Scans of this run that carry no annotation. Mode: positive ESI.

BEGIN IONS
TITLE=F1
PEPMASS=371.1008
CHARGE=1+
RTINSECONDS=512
91.057 2
149.045 6
167.055 1
223.064 1
266.999 58
268.978 3
281.051 11
285.010 100
299.062 7
339.039 4
355.070 88
END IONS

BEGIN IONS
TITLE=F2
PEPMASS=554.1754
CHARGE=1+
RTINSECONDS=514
222.894 3
313.157 2
355.121 4
371.014 100
373.179 2
444.181 1
465.310 1
469.058 2
494.395 1
517.795 2
519.042 16
535.266 4
536.440 13
537.288 10
END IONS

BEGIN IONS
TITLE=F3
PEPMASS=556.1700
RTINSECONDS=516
345.266 3
357.207 4
371.126 33
372.193 38
373.176 100
445.281 2
496.120 2
519.445 3
521.108 31
536.983 3
538.087 19
538.835 18
539.464 2
548.452 2
END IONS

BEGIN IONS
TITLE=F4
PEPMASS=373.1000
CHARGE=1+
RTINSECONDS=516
149.045 5
151.043 2
266.999 9
267.999 9
268.996 46
270.976 3
283.049 11
285.009 18
286.010 14
287.007 94
299.060 2
301.061 4
341.036 4
357.068 100
END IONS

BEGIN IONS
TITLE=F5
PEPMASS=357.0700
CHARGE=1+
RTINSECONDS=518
136.050 1
266.932 33
268.000 21
268.935 100
270.116 2
270.991 10
284.928 6
286.031 8
287.024 41
288.058 3
297.239 2
341.136 4
END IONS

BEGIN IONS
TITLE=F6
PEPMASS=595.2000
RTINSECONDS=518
193.105 25
211.217 23
217.047 34
273.854 29
336.968 63
342.099 24
447.074 26
459.967 24
477.465 21
535.334 33
564.024 43
577.431 100
579.153 71
586.307 58
END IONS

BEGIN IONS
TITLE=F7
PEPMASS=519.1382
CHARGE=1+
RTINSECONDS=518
147.065 22
149.045 61
167.056 4
221.084 16
223.063 7
225.044 6
266.979 6
281.051 100
299.062 66
326.967 24
341.017 14
344.977 22
359.028 7
415.038 20
END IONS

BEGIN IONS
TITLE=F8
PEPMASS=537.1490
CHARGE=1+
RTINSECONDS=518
169.217 18
282.111 25
401.008 11
436.297 21
457.445 17
461.355 9
478.402 8
488.572 15
492.187 9
502.923 10
504.120 51
520.035 100
527.112 11
528.260 55
END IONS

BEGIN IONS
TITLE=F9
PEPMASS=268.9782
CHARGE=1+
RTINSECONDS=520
97.008 34
100.087 40
102.133 29
108.901 27
120.842 30
150.900 39
162.959 30
239.111 36
252.963 100
266.987 37
END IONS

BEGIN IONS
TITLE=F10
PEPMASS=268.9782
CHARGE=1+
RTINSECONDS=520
120.863 9
127.059 16
155.166 8
165.119 17
191.179 34
197.131 11
199.011 10
209.038 6
227.043 6
233.151 35
250.178 39
251.212 100
252.229 47
253.911 21
END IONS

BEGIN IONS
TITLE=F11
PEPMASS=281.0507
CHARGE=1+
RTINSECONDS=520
129.170 11
141.044 31
151.096 15
163.214 19
165.047 6
193.214 8
206.027 6
206.909 61
223.048 5
225.176 12
263.258 100
265.167 41
266.171 14
266.945 23
END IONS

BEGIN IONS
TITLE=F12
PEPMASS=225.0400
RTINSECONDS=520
110.110 3
115.144 3
120.051 3
146.973 3
207.031 9
209.029 100
211.008 19
214.132 3
219.104 3
END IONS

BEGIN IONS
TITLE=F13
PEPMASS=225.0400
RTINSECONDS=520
207.153 4
208.997 100
211.086 9
END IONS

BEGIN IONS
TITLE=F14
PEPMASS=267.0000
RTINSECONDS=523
250.966 2
251.976 1
266.999 100
END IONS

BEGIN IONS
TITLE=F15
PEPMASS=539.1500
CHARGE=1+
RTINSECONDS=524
277.173 24
343.272 29
398.372 25
434.138 24
441.369 21
449.515 62
492.195 37
493.174 34
497.123 31
505.125 33
506.197 27
516.019 42
521.669 61
522.482 100
END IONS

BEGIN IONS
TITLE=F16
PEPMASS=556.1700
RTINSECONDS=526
297.172 5
311.352 6
355.151 19
357.163 9
371.241 47
372.153 42
373.148 100
374.111 7
406.419 14
456.327 8
521.240 24
535.494 10
537.578 19
538.573 36
END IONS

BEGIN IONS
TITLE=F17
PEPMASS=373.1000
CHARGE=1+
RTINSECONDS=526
149.045 4
217.046 4
266.972 5
267.000 14
267.997 10
268.996 51
281.044 4
283.049 10
285.010 31
286.010 19
287.007 100
341.036 4
357.068 81
371.079 3
END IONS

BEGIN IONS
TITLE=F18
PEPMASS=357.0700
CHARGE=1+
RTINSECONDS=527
266.977 16
267.974 12
268.910 100
269.849 7
270.975 5
272.045 1
283.173 1
284.971 5
286.046 7
286.911 29
308.791 2
341.015 9
END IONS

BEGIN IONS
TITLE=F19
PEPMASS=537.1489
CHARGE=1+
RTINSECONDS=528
282.084 33
349.342 20
401.907 20
435.106 29
437.238 28
453.033 17
477.304 38
490.789 17
504.195 65
510.892 33
518.702 29
519.456 42
520.181 100
527.870 20
END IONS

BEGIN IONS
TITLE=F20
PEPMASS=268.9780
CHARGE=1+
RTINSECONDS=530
139.084 2
141.924 2
152.925 2
206.931 2
229.922 3
268.982 100
END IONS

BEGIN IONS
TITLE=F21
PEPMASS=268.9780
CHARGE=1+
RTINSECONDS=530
99.101 8
111.070 9
123.093 27
126.923 18
137.108 9
149.184 9
179.847 12
187.039 42
191.149 11
210.206 23
223.191 25
227.262 20
251.160 100
252.128 22
END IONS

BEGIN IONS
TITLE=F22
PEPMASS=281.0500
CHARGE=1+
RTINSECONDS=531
123.090 12
137.176 11
149.113 29
150.996 44
183.088 21
205.219 17
206.140 25
207.030 61
221.176 12
223.107 12
226.285 10
235.211 31
245.239 33
263.175 100
END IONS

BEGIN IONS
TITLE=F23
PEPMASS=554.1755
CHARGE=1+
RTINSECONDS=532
175.054 3
313.062 7
335.303 3
371.080 100
438.122 3
450.010 3
467.327 3
468.516 5
476.407 3
494.172 4
508.466 4
519.305 10
536.732 18
537.504 12
END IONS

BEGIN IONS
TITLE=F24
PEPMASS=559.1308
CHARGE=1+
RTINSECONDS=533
243.203 6
430.474 8
474.096 15
474.970 8
496.052 7
499.075 11
516.953 7
522.045 7
523.411 9
540.276 11
541.410 79
542.450 11
548.930 9
550.086 100
END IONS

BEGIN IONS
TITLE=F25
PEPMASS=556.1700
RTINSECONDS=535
324.215 8
371.220 29
373.041 9
415.831 7
470.977 20
471.923 15
493.044 14
494.725 7
496.021 15
511.406 13
520.637 7
537.371 13
538.336 38
539.357 100
END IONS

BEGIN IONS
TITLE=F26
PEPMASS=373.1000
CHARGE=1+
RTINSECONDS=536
125.010 6
179.150 5
266.997 10
268.996 39
285.010 24
287.007 82
301.370 6
357.068 100
END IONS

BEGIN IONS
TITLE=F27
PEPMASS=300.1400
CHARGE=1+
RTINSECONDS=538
85.055 7
95.066 10
100.084 6
127.991 6
171.086 5
240.129 34
242.279 12
254.269 18
258.229 12
264.224 25
269.879 14
282.170 72
283.141 100
283.850 15
END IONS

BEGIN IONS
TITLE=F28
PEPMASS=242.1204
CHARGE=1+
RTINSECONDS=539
80.969 9
134.842 5
153.043 10
169.129 10
175.097 9
182.134 51
185.066 11
195.992 16
198.204 7
200.089 10
206.193 8
214.225 12
224.168 100
225.158 25
END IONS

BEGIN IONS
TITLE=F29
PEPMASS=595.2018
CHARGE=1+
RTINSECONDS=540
283.197 20
372.141 22
373.162 35
433.445 19
459.285 36
463.201 40
509.860 29
510.905 21
535.219 60
536.378 20
537.292 30
576.823 69
577.449 100
578.419 43
END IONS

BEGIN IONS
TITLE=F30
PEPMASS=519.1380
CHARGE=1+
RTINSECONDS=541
281.000 45
298.905 8
415.148 7
429.157 31
431.274 6
434.033 6
457.516 5
459.148 14
461.292 7
477.265 8
483.478 4
500.542 11
501.353 37
502.966 100
END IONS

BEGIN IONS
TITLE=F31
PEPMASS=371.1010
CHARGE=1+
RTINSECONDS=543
91.057 1
149.045 6
266.999 57
268.977 4
281.051 11
285.010 100
299.062 8
339.038 3
355.070 86
END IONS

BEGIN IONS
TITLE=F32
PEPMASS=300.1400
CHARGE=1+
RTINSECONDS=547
121.038 12
143.022 17
170.074 33
199.140 31
225.102 40
240.161 29
240.985 41
243.026 19
254.291 14
256.157 13
258.116 16
282.315 100
283.199 93
283.996 19
END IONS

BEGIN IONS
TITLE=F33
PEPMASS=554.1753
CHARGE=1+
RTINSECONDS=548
313.168 13
417.888 6
466.156 4
468.882 16
469.842 5
491.508 6
494.148 16
496.281 5
517.616 5
519.343 8
535.470 5
536.353 19
537.314 44
554.176 100
END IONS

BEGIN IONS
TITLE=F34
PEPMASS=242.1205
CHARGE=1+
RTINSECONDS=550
82.023 27
127.061 13
128.068 13
153.953 17
164.023 18
182.103 94
183.029 18
197.117 21
198.137 15
200.197 43
207.259 18
214.130 28
223.971 100
225.163 96
END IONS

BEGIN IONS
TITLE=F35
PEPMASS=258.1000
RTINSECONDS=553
80.999 6
128.109 8
174.002 6
194.172 6
198.228 11
199.091 5
200.113 4
215.053 10
216.071 27
223.218 7
226.287 7
240.282 86
241.141 100
242.147 6
END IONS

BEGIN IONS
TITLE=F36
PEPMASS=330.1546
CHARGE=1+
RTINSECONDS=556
145.156 7
186.063 28
207.014 100
245.276 11
254.132 6
256.176 6
267.136 6
268.244 22
269.319 11
270.066 5
271.021 7
272.194 14
312.187 16
313.139 31
END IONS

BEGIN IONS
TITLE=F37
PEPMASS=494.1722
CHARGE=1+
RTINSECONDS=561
277.281 7
281.151 11
357.016 10
358.183 9
405.465 6
408.958 13
420.288 10
435.290 7
458.066 12
475.264 13
476.312 100
477.358 29
482.326 7
485.500 8
END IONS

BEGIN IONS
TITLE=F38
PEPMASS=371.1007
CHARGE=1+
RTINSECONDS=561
91.057 2
96.981 1
149.045 6
266.999 54
268.979 5
281.051 10
285.010 100
299.061 6
339.038 5
355.070 90
END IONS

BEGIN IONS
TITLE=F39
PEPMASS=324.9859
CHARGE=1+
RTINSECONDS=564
123.108 11
165.081 13
167.147 8
169.092 9
180.986 8
193.090 15
237.027 12
265.056 25
267.149 17
279.124 9
288.997 9
306.221 26
307.148 100
308.064 10
END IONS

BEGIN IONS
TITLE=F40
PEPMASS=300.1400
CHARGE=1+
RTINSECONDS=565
110.053 10
121.116 8
168.116 14
186.002 10
208.199 9
210.168 9
210.975 9
240.037 10
245.065 10
254.088 8
258.170 17
265.333 9
282.164 50
283.199 100
END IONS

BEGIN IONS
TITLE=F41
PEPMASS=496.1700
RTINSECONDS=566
283.096 12
411.085 14
411.912 4
421.227 4
436.171 15
438.222 5
449.975 4
452.169 4
454.389 5
477.202 17
478.271 27
479.307 100
484.332 6
487.726 8
END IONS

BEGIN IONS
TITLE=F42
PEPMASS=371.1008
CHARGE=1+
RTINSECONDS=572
128.954 3
133.086 2
149.045 6
158.965 4
181.085 2
209.079 3
223.091 2
266.999 58
268.977 3
281.052 10
285.010 100
299.061 6
339.037 3
355.070 90
END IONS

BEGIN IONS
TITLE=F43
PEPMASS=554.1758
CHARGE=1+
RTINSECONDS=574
313.139 19
314.147 8
371.210 15
469.177 38
473.439 10
490.932 9
494.294 18
496.242 26
508.176 9
518.156 10
519.325 18
535.499 13
536.520 32
537.396 100
END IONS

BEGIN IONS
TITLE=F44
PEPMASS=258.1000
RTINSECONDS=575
99.011 5
117.114 6
155.111 5
160.963 4
165.148 7
168.055 5
172.951 7
198.131 9
214.223 10
216.088 16
223.093 6
228.804 11
240.081 36
241.120 100
END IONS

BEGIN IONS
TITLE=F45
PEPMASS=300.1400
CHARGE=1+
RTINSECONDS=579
99.124 6
140.180 11
171.092 5
196.140 12
224.036 8
226.191 7
239.287 13
240.205 15
241.073 11
244.925 7
255.286 7
259.275 14
282.250 36
283.255 100
END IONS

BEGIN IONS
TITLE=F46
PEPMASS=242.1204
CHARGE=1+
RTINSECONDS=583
117.024 7
123.117 17
163.152 8
181.995 35
183.108 9
184.105 19
196.214 7
199.163 7
199.949 29
200.963 12
214.208 8
223.094 9
224.037 100
225.154 33
END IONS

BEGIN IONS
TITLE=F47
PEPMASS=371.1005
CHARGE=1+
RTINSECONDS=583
128.954 2
149.045 6
158.964 3
209.079 2
266.999 54
268.977 4
281.052 9
285.010 100
299.060 6
339.041 2
355.070 89
END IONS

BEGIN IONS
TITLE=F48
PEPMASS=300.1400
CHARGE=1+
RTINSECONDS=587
122.951 20
139.074 7
142.088 9
176.139 6
180.182 14
184.113 9
211.853 7
240.238 24
241.210 19
258.095 6
265.030 16
282.250 41
283.252 100
284.127 25
END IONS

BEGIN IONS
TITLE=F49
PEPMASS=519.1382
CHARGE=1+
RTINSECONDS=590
221.079 2
280.980 63
297.052 2
298.978 13
415.084 4
431.303 2
459.375 4
461.251 2
473.439 2
476.985 2
483.111 1
501.403 12
502.444 9
503.055 100
END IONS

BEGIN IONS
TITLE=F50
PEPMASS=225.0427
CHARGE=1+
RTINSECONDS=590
105.033 12
125.070 12
134.014 4
165.055 5
165.091 5
166.957 18
207.147 10
209.029 100
211.008 22
END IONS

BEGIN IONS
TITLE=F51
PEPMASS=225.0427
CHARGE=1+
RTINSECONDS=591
123.147 3
124.067 5
137.031 3
143.126 3
151.114 3
165.188 7
167.110 6
179.043 5
189.231 7
196.082 3
197.184 3
207.174 43
208.960 100
211.042 13
END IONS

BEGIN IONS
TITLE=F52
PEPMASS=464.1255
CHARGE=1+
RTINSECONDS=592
195.154 9
239.030 16
375.294 12
378.914 21
379.797 14
404.360 18
405.286 11
406.275 13
423.141 12
427.281 26
429.271 14
445.439 77
446.335 100
447.216 65
END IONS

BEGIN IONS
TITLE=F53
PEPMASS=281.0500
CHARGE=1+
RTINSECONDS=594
104.961 8
122.944 9
137.144 6
149.034 13
205.111 11
206.252 21
207.062 40
221.132 9
223.101 16
235.165 8
245.121 34
253.269 9
263.117 100
264.133 13
END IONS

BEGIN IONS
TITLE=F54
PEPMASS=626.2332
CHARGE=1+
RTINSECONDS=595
281.005 4
297.061 5
371.074 6
445.102 6
463.000 6
490.022 4
503.020 6
518.372 14
519.047 100
541.179 11
566.059 3
568.305 4
608.352 5
609.389 13
END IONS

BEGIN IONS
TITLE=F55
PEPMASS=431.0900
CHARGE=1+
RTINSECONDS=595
98.984 6
147.066 9
149.045 29
150.044 4
151.042 10
225.043 5
326.985 6
341.017 21
342.018 22
343.015 100
359.028 14
360.029 13
361.026 72
431.086 12
END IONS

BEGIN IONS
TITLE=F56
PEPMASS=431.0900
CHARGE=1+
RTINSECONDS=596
318.925 2
320.973 2
340.992 14
342.022 16
343.022 100
343.987 1
345.121 1
358.970 2
360.174 4
360.982 14
371.205 2
413.360 3
415.067 23
END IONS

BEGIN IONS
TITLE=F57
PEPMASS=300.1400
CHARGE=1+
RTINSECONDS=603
81.018 7
157.083 12
165.095 11
202.089 7
226.267 8
239.134 14
241.981 8
246.018 7
257.145 9
257.996 7
264.024 8
282.056 51
283.165 100
284.014 31
END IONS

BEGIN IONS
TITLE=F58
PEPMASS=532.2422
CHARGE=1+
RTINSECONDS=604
371.056 36
396.303 14
447.085 55
447.945 23
469.270 24
472.380 27
473.406 56
474.389 37
489.198 17
490.980 16
497.470 22
513.466 44
514.366 100
515.319 99
END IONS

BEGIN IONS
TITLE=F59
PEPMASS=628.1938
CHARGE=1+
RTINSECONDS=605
149.045 8
223.064 24
267.001 9
281.051 15
285.010 22
299.063 13
341.018 14
342.013 8
355.070 100
359.032 10
385.314 6
548.536 6
550.355 7
575.972 6
END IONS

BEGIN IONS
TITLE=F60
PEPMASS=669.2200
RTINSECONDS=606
234.170 50
354.942 34
420.256 48
433.365 100
446.159 42
482.260 53
533.010 44
553.275 38
555.137 39
569.262 37
584.819 47
635.400 38
653.140 37
654.028 77
END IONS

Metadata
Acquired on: LTQ Velos ETD
Sample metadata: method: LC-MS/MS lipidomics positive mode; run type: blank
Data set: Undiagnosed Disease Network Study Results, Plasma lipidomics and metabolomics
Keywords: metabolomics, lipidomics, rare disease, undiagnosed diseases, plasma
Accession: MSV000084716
